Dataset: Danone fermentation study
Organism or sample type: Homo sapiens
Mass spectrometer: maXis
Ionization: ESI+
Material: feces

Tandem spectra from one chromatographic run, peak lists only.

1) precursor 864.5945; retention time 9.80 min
MZ,Intensity (%)
864.596,100
862.627,27
862.473,10
862.122,12
861.582,12
861.259,36
860.915,63
860.590,59
860.245,20
850.666,10
844.569,12
843.575,10
841.913,10
582.418,11
581.410,9
467.282,10
365.139,13
158.132,10

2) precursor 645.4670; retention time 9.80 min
MZ,Intensity (%)
621.422,73
563.374,72
505.339,100
447.292,81
389.254,98
380.245,45
371.241,46
331.209,47
273.184,55
267.178,76
247.830,58
244.167,99
215.144,55
186.123,79
175.133,100
117.091,97
99.081,91
81.030,53

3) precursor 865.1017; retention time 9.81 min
MZ,Intensity (%)
865.100,100
863.566,19
863.126,10
862.643,9
862.112,11
861.604,6
861.243,17
860.918,18
856.592,6
842.247,6
841.910,9
785.503,6
736.590,6
693.650,7
582.429,9
581.420,10
389.246,6
177.115,6

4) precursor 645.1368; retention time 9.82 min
MZ,Intensity (%)
621.419,54
563.378,42
525.357,41
505.335,46
447.296,100
409.266,41
389.256,58
325.221,56
305.873,59
286.860,40
273.186,45
267.174,57
247.832,59
215.146,64
186.126,46
117.092,77
99.079,46
87.043,55

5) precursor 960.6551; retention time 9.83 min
MZ,Intensity (%)
960.666,100
958.690,16
958.189,17
957.671,12
957.163,10
937.135,2
936.637,3
911.629,2
853.575,2
795.539,2
737.497,3
679.463,2
621.418,2
563.379,2
505.335,1
447.297,1
175.135,2
87.045,2

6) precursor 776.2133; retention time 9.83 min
MZ,Intensity (%)
737.507,71
525.361,35
496.831,30
496.330,52
467.312,46
447.291,44
438.289,59
389.251,59
337.240,39
273.191,43
233.177,38
175.132,35
157.122,46
117.091,100
115.073,37
99.079,34
87.045,36
81.031,37

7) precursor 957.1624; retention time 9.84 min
MZ,Intensity (%)
957.165,100
955.180,13
954.688,18
937.647,29
937.139,44
936.643,33
853.581,24
795.544,17
737.499,19
622.421,13
621.420,22
563.378,20
505.336,16
389.253,18
203.129,14
175.133,12
117.091,17
87.044,53

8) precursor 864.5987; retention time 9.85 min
MZ,Intensity (%)
864.595,100
862.633,12
862.102,6
861.661,5
861.591,5
861.255,26
860.913,37
860.582,15
860.246,5
844.093,5
784.867,4
692.616,4
647.453,5
582.423,5
581.429,9
437.312,4
361.760,4
157.124,6

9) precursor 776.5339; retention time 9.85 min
MZ,Intensity (%)
737.506,51
563.373,52
554.373,61
525.356,40
505.332,32
496.331,36
447.288,41
438.289,67
409.776,29
409.269,64
389.252,63
380.238,29
273.193,44
186.125,56
175.131,44
117.092,100
115.074,32
87.043,33

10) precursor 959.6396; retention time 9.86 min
MZ,Intensity (%)
959.640,100
957.665,29
957.166,32
955.720,2
937.638,3
937.130,6
936.638,7
853.590,3
795.546,3
737.497,4
679.461,3
621.421,3
563.378,4
447.290,2
203.128,3
115.075,3
99.081,2
87.043,9

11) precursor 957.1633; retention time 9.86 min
MZ,Intensity (%)
957.168,100
955.198,19
954.693,24
938.131,18
937.652,32
937.130,36
936.640,53
911.633,17
853.585,18
795.545,27
737.504,17
680.469,19
621.418,17
447.290,17
389.251,19
203.127,18
117.091,23
87.044,50

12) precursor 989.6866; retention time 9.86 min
MZ,Intensity (%)
989.685,100
988.171,7
987.708,32
987.218,24
986.699,14
986.646,6
986.207,9
985.726,5
961.195,6
959.611,8
903.439,6
903.112,7
865.101,5
851.553,6
673.450,6
457.372,5
389.254,6
117.087,8

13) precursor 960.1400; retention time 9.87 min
MZ,Intensity (%)
960.141,100
958.177,31
957.666,24
957.163,22
955.693,2
938.156,2
937.637,4
937.133,8
936.632,3
795.549,2
737.504,3
621.404,2
563.365,2
389.253,2
203.125,2
175.131,2
117.091,3
87.043,5

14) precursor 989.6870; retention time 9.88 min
MZ,Intensity (%)
989.686,100
987.708,9
987.214,10
986.732,7
986.185,7
961.163,6
960.690,4
959.657,11
902.616,4
902.562,3
901.581,3
737.497,3
683.417,4
679.458,7
677.440,3
503.329,4
173.085,3
117.090,5

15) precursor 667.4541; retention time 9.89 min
MZ,Intensity (%)
667.454,100
665.800,7
665.569,16
665.466,5
665.132,5
652.625,6
496.344,3
325.212,4
305.871,4
273.186,5
267.171,5
264.268,5
244.169,4
215.149,5
175.130,4
117.091,8
87.043,4
81.031,8

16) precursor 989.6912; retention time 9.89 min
MZ,Intensity (%)
989.684,100
987.704,12
987.219,14
987.076,3
986.693,5
986.213,6
961.179,3
960.665,3
960.125,4
959.615,3
902.609,3
853.595,4
735.029,3
621.412,3
389.245,3
365.130,3
233.179,4
117.096,4

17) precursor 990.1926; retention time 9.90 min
MZ,Intensity (%)
990.186,100
988.679,39
988.226,6
988.195,7
987.698,10
987.210,17
986.692,7
960.693,4
960.144,2
959.645,4
947.064,3
854.581,2
853.597,3
795.555,2
738.508,2
680.457,3
175.131,2
117.092,3

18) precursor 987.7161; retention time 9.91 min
MZ,Intensity (%)
987.716,100
986.191,60
985.264,30
902.606,44
902.112,22
854.604,22
821.399,24
795.535,28
737.520,31
737.489,23
679.456,26
389.256,34
365.147,23
327.247,21
233.175,24
117.091,38
87.046,29
81.031,39

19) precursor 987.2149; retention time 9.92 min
MZ,Intensity (%)
987.214,100
985.216,19
983.171,20
966.150,31
911.630,38
853.591,46
795.540,30
737.501,30
679.460,46
677.465,21
611.944,20
561.358,33
476.343,25
389.252,25
313.196,21
175.132,28
87.043,29
81.031,20

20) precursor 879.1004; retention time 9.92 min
MZ,Intensity (%)
879.095,100
877.123,12
876.612,15
875.922,8
875.680,11
875.097,8
818.562,8
607.250,26
597.406,11
595.378,9
459.192,9
367.175,9
338.116,8
337.105,14
333.193,8
233.180,9
157.124,11
81.032,9

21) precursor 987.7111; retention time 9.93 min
MZ,Intensity (%)
987.697,100
986.196,50
985.733,53
984.756,26
965.666,23
911.613,20
902.107,42
853.573,31
833.118,20
795.540,28
738.505,22
737.512,31
735.497,20
679.459,51
621.414,31
175.134,26
157.121,23
99.079,38

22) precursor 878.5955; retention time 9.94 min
MZ,Intensity (%)
878.603,100
876.624,27
876.277,8
876.114,21
875.610,8
875.100,12
874.607,6
857.594,8
856.095,7
855.590,11
798.047,5
760.566,5
593.387,7
427.971,7
337.098,7
313.181,7
312.193,6
81.069,7

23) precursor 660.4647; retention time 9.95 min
MZ,Intensity (%)
658.104,49
657.776,69
657.446,81
438.295,37
389.257,34
380.243,39
302.210,59
267.177,39
247.832,37
244.169,45
233.176,36
215.145,83
186.123,62
175.131,66
157.121,47
117.091,100
115.074,35
81.030,31

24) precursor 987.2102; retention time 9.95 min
MZ,Intensity (%)
987.207,100
985.232,15
985.192,16
984.708,21
910.625,13
854.588,13
853.596,12
795.551,20
793.512,14
679.458,27
621.414,23
563.371,12
505.327,13
447.297,26
389.248,13
337.101,17
331.214,17
87.044,30

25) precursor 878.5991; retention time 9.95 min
MZ,Intensity (%)
878.600,100
876.707,17
876.613,24
876.265,11
876.118,21
875.714,8
875.658,7
875.593,12
874.594,9
856.118,8
856.069,11
855.594,10
783.540,7
694.444,6
337.108,12
262.706,9
175.134,6
157.120,7

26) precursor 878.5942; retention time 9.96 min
MZ,Intensity (%)
878.594,100
876.685,11
876.619,23
876.116,33
875.721,6
874.614,10
856.093,6
855.614,7
827.106,7
826.901,5
815.060,6
524.341,5
457.306,6
427.310,5
398.281,5
337.102,8
157.121,9
115.076,5

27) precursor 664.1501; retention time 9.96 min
MZ,Intensity (%)
621.423,40
563.374,46
505.333,37
495.326,40
447.299,50
438.790,48
438.282,49
409.772,38
380.246,36
371.239,45
267.176,45
248.164,40
247.828,39
186.126,52
175.132,66
117.090,100
87.045,35
81.032,43

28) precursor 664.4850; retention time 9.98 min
MZ,Intensity (%)
661.446,57
621.415,85
447.299,49
409.267,58
371.238,49
325.216,72
313.198,50
305.873,65
267.178,54
247.830,64
244.167,53
233.178,60
215.143,63
157.120,57
117.091,100
99.079,82
87.044,81
81.031,96

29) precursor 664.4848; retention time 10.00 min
MZ,Intensity (%)
505.331,68
496.333,59
467.308,61
447.296,71
389.252,75
325.221,61
306.206,50
305.870,81
273.190,59
267.177,56
247.827,50
244.166,47
215.146,64
186.123,100
117.091,100
99.080,67
87.042,53
81.032,71

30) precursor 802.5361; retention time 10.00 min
MZ,Intensity (%)
802.542,100
800.881,66
800.610,14
800.552,33
800.220,14
799.604,16
799.235,24
798.646,13
789.483,15
784.884,15
784.203,16
783.809,15
667.809,18
429.283,13
233.178,22
200.119,13
99.083,13
87.043,20

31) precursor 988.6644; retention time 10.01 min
MZ,Intensity (%)
988.661,100
986.684,28
986.181,18
985.233,5
984.715,5
969.674,4
966.674,7
966.152,5
965.661,6
795.550,5
737.502,5
679.465,5
505.341,5
389.252,6
273.189,4
117.090,5
99.082,5
87.043,8

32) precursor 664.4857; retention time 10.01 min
MZ,Intensity (%)
661.452,48
621.420,68
563.376,62
505.331,61
447.295,82
438.291,47
389.251,54
325.220,61
313.201,45
305.872,62
267.179,64
247.831,49
233.175,52
186.126,67
175.133,46
117.091,100
87.044,50
81.031,67

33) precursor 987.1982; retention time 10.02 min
MZ,Intensity (%)
984.735,33
969.672,39
966.660,57
966.169,47
965.660,50
911.633,41
853.589,44
795.546,60
737.511,48
679.472,57
622.413,34
621.420,35
563.380,58
505.342,34
389.251,34
117.089,48
87.045,100
81.031,37

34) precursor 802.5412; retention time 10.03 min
MZ,Intensity (%)
802.541,100
800.884,17
800.560,40
799.583,11
799.490,7
798.903,7
798.628,9
787.230,8
784.536,13
784.227,17
783.868,16
783.533,21
475.284,7
337.108,9
315.214,7
305.870,8
101.095,8
87.044,10

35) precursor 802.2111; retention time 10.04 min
MZ,Intensity (%)
802.206,100
800.551,32
800.029,9
799.572,11
798.910,18
784.549,11
783.863,20
783.557,13
621.433,8
305.871,12
267.175,9
258.163,17
257.154,8
175.132,13
158.964,8
115.074,10
87.044,28
81.032,18

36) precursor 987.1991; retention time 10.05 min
MZ,Intensity (%)
987.206,100
985.229,8
984.744,9
984.203,7
969.683,7
966.174,11
965.656,10
911.626,6
853.592,8
795.548,13
737.504,19
679.458,7
621.420,6
563.378,12
505.335,9
447.283,6
389.252,6
87.043,16

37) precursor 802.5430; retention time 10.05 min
MZ,Intensity (%)
802.544,100
800.893,26
800.849,6
800.577,19
799.906,7
799.699,6
799.616,6
793.848,6
783.878,7
783.548,11
639.577,7
475.284,7
344.919,6
229.144,6
175.135,7
99.077,7
87.044,7
81.032,10

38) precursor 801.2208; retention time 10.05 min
MZ,Intensity (%)
801.223,100
799.691,20
799.611,41
797.562,17
796.254,16
783.860,27
783.539,34
702.468,17
662.612,17
545.381,17
467.316,16
417.250,18
302.211,19
215.138,16
203.129,18
157.122,19
99.081,24
87.043,30

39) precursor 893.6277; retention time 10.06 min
MZ,Intensity (%)
893.620,100
891.633,15
891.129,10
889.714,11
825.897,6
815.559,7
803.534,6
695.676,6
679.467,7
668.128,9
667.479,7
648.068,6
337.091,7
258.179,10
215.158,7
158.967,10
101.071,7
87.042,8

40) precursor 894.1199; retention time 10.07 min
MZ,Intensity (%)
894.126,100
892.161,10
891.645,16
891.325,6
891.150,10
878.412,5
842.236,6
841.571,5
783.869,5
783.175,7
611.905,5
556.128,8
496.331,8
296.191,5
193.130,6
157.123,9
99.081,6
87.043,13

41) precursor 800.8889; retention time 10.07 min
MZ,Intensity (%)
800.884,100
797.868,25
797.631,25
790.474,20
784.203,23
783.530,23
757.579,23
679.455,23
553.868,19
525.352,25
475.292,20
429.285,26
387.260,20
363.251,20
337.111,21
203.128,32
117.091,26
87.045,75

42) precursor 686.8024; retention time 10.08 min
MZ,Intensity (%)
686.801,100
685.104,7
684.486,15
668.132,14
667.792,26
667.465,24
661.888,6
333.208,5
287.187,5
273.186,7
267.183,12
255.164,5
247.158,5
233.171,6
186.125,6
186.059,5
117.090,12
115.075,6

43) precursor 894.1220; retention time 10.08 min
MZ,Intensity (%)
894.120,100
892.129,16
891.645,16
891.139,17
841.574,9
822.772,6
815.041,7
814.972,6
814.541,6
783.850,7
614.895,6
591.374,6
525.300,6
365.132,6
313.194,7
235.163,7
115.075,6
87.044,15

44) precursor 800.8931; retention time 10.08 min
MZ,Intensity (%)
800.897,56
799.234,47
798.890,29
798.621,53
798.547,26
784.556,29
783.875,19
554.381,28
545.370,21
480.976,19
429.280,28
417.245,38
320.211,18
229.139,49
218.929,20
214.154,21
87.044,100
81.031,45

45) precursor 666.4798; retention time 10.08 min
MZ,Intensity (%)
666.472,50
621.418,59
563.377,63
525.358,41
505.334,51
447.290,61
438.287,100
409.266,64
389.253,50
363.915,43
325.224,40
305.873,45
286.864,37
267.178,45
247.836,42
244.170,48
233.177,40
87.044,82

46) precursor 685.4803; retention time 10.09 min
MZ,Intensity (%)
683.635,32
683.435,59
682.463,34
677.438,32
668.121,28
667.781,28
667.464,100
666.170,42
572.023,27
554.890,30
495.329,28
368.140,38
337.104,44
325.218,47
268.180,34
117.092,85
115.080,34
87.042,36

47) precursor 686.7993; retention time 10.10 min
MZ,Intensity (%)
686.800,100
684.460,6
683.946,5
683.575,4
683.439,4
668.467,7
668.128,4
667.785,15
667.447,17
446.283,5
429.280,4
387.235,4
354.989,5
337.105,5
332.226,5
215.153,7
175.136,8
117.094,12

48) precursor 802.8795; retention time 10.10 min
MZ,Intensity (%)
802.879,100
801.225,40
800.887,47
800.671,6
800.551,25
800.063,5
799.565,10
795.913,6
787.212,7
783.881,12
641.424,7
305.219,5
215.147,10
203.125,5
200.142,5
157.118,6
101.095,7
87.045,19

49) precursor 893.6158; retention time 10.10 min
MZ,Intensity (%)
893.619,100
891.631,14
891.143,15
889.978,5
889.670,5
883.808,4
613.399,5
555.397,5
525.865,4
511.320,4
429.271,5
295.864,5
269.227,4
216.145,4
215.143,5
157.123,5
117.090,8
87.046,6

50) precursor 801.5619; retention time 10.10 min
MZ,Intensity (%)
801.573,100
799.666,21
799.552,49
799.235,48
798.903,58
797.771,24
787.864,28
787.523,26
784.214,35
662.602,32
525.340,20
487.330,25
475.301,34
203.128,20
157.127,21
117.090,28
101.069,24
87.043,88

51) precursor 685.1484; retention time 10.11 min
MZ,Intensity (%)
685.150,65
683.426,56
679.813,77
679.455,53
678.969,61
667.455,74
631.416,53
447.287,54
389.245,58
333.209,53
322.210,54
305.864,56
286.857,77
247.830,100
175.135,71
117.091,68
115.075,61
99.078,61

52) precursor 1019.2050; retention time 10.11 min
MZ,Intensity (%)
1019.209,100
1017.693,65
1017.228,15
1016.725,26
1016.223,12
1015.694,13
1015.218,6
1010.266,6
990.189,8
989.686,30
989.185,8
988.676,7
908.084,6
687.452,6
445.291,7
360.229,6
175.136,10
87.045,8

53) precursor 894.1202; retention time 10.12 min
MZ,Intensity (%)
894.123,100
892.132,22
891.692,15
891.638,17
891.201,7
891.133,13
850.669,7
841.924,7
841.578,8
815.041,7
783.889,8
749.044,8
699.466,8
496.832,13
280.158,8
175.134,11
99.080,10
87.044,10

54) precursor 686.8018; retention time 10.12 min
MZ,Intensity (%)
686.804,100
685.154,14
684.483,10
683.959,7
683.450,5
679.463,10
668.130,4
667.789,4
667.452,8
563.374,5
503.322,4
438.293,6
389.251,5
331.217,6
273.185,5
215.148,6
186.130,4
117.092,9

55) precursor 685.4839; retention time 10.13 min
MZ,Intensity (%)
685.482,100
667.787,20
561.363,23
553.361,21
506.338,26
447.293,22
409.272,31
331.252,25
313.200,33
272.181,23
248.167,24
186.125,26
175.130,32
118.092,24
117.091,60
115.075,51
87.046,24
81.032,20

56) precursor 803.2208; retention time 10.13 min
MZ,Intensity (%)
803.219,100
801.568,34
801.233,33
800.892,30
800.570,24
799.758,9
799.589,11
799.521,8
790.295,8
787.547,15
784.880,9
783.876,8
583.387,10
445.281,10
337.103,8
331.197,8
247.827,9
87.043,25

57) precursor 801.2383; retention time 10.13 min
MZ,Intensity (%)
799.638,54
799.590,100
799.244,54
798.892,64
797.574,44
795.546,57
787.877,48
787.191,71
786.878,48
783.882,44
783.528,44
721.098,51
363.927,54
337.106,92
115.078,58
99.082,53
87.044,87
81.034,44

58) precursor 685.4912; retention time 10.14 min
MZ,Intensity (%)
679.808,36
679.456,46
677.454,49
668.132,42
667.788,36
389.252,54
380.249,51
340.238,40
313.198,40
305.876,38
302.209,46
267.179,58
247.836,40
215.141,54
186.109,44
117.092,100
87.044,58
81.034,42

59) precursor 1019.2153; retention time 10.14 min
MZ,Intensity (%)
1019.207,100
1017.701,72
1017.240,10
1016.727,12
1016.664,6
1015.716,11
1015.222,14
1015.182,12
995.193,8
994.697,7
990.742,5
931.120,7
911.643,7
737.497,8
679.468,5
563.373,6
197.117,5
87.044,10

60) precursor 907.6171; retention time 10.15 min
MZ,Intensity (%)
907.619,100
905.646,32
905.481,12
905.128,19
904.643,16
904.603,13
904.401,13
903.626,12
903.125,11
885.086,18
884.644,16
835.562,11
599.427,17
496.320,11
337.252,16
337.099,13
157.120,14
99.079,13

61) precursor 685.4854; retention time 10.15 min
MZ,Intensity (%)
685.481,100
680.469,23
679.814,21
389.254,18
331.228,33
306.206,15
305.870,24
273.187,23
267.179,17
247.828,36
244.167,36
233.176,18
215.146,24
206.141,20
186.124,29
175.133,25
117.092,28
99.081,30

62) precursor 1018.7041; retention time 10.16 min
MZ,Intensity (%)
1018.708,100
1016.730,10
1016.221,16
1015.715,6
1015.394,3
1015.208,9
995.696,3
994.691,3
989.687,3
945.218,3
737.500,3
737.427,3
679.444,3
621.415,3
515.340,3
233.179,3
97.064,2
87.045,6

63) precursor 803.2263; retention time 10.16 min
MZ,Intensity (%)
803.218,100
801.572,25
801.225,22
800.895,41
800.541,30
799.237,6
795.551,9
783.873,6
447.297,7
429.278,6
380.253,7
255.158,7
244.165,9
175.130,7
117.088,11
99.082,10
87.046,15
81.032,6

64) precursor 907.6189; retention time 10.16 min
MZ,Intensity (%)
907.618,100
905.980,8
905.892,8
905.745,9
905.643,38
905.148,24
904.144,10
903.643,16
903.107,9
886.101,9
885.592,8
885.127,14
884.614,15
875.629,7
863.565,9
157.124,14
99.082,13
81.030,12

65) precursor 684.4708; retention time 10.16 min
MZ,Intensity (%)
684.467,67
681.214,78
621.416,76
467.812,79
389.262,54
367.140,95
337.106,96
305.872,90
273.194,56
267.178,56
247.830,56
215.143,100
186.126,67
175.133,89
117.090,74
115.073,62
87.043,74
81.033,65

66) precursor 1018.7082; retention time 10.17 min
MZ,Intensity (%)
1018.701,100
1016.810,2
1016.736,21
1016.231,24
1015.711,15
1015.203,9
1007.724,3
995.167,2
994.686,5
989.156,3
965.661,3
795.560,3
563.376,2
561.346,2
387.246,2
255.161,4
117.091,4
87.043,7

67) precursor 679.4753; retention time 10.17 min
MZ,Intensity (%)
677.809,4
677.407,33
677.336,5
677.122,6
676.791,10
676.457,6
611.404,3
366.140,22
365.138,100
338.105,6
337.105,54
329.195,4
313.190,5
302.206,4
233.172,4
215.140,5
115.078,5
81.032,5

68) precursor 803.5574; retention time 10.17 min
MZ,Intensity (%)
803.561,100
801.908,34
801.563,29
801.240,28
800.889,58
800.565,32
783.871,8
612.417,10
582.889,9
496.835,9
467.305,8
409.268,8
273.188,8
233.176,13
139.075,7
117.090,17
101.071,7
87.042,26

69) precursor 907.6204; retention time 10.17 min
MZ,Intensity (%)
907.611,100
905.657,25
905.146,36
904.281,8
903.927,7
903.723,11
903.656,6
903.581,8
903.116,18
885.116,9
884.627,9
776.542,6
599.414,6
597.420,9
337.102,8
233.177,7
157.129,6
87.045,10

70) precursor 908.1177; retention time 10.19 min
MZ,Intensity (%)
908.120,100
906.131,9
905.711,7
905.639,22
905.130,14
903.614,5
886.135,5
885.606,5
884.610,5
649.472,5
599.421,5
338.093,5
337.107,7
255.158,5
177.119,6
157.120,5
117.093,5
101.069,5

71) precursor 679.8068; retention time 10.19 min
MZ,Intensity (%)
677.411,24
677.129,9
676.785,9
631.398,5
438.293,5
409.268,7
389.249,5
379.240,4
366.138,15
365.135,100
338.108,10
337.104,47
331.231,4
325.219,4
247.833,5
215.146,5
117.091,7
87.042,5

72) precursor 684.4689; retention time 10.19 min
MZ,Intensity (%)
684.469,80
679.462,76
621.422,68
496.833,41
447.298,63
389.251,53
363.913,42
331.213,50
313.196,42
305.866,50
267.175,55
233.170,62
215.143,52
186.127,55
175.134,99
117.090,66
87.043,100
81.031,63

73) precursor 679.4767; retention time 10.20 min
MZ,Intensity (%)
677.410,38
677.117,16
676.797,5
676.450,5
563.375,5
438.286,5
366.136,20
365.136,100
338.107,14
337.103,49
302.207,5
267.177,9
248.166,6
247.831,8
233.176,6
117.090,16
99.080,10
81.029,6

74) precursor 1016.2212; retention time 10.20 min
MZ,Intensity (%)
1016.219,100
1013.757,21
1013.211,28
1011.704,21
996.191,17
995.181,37
994.678,52
853.581,15
796.556,16
795.554,22
737.506,22
679.460,17
621.407,16
563.370,24
447.287,15
117.094,15
99.078,24
87.043,55
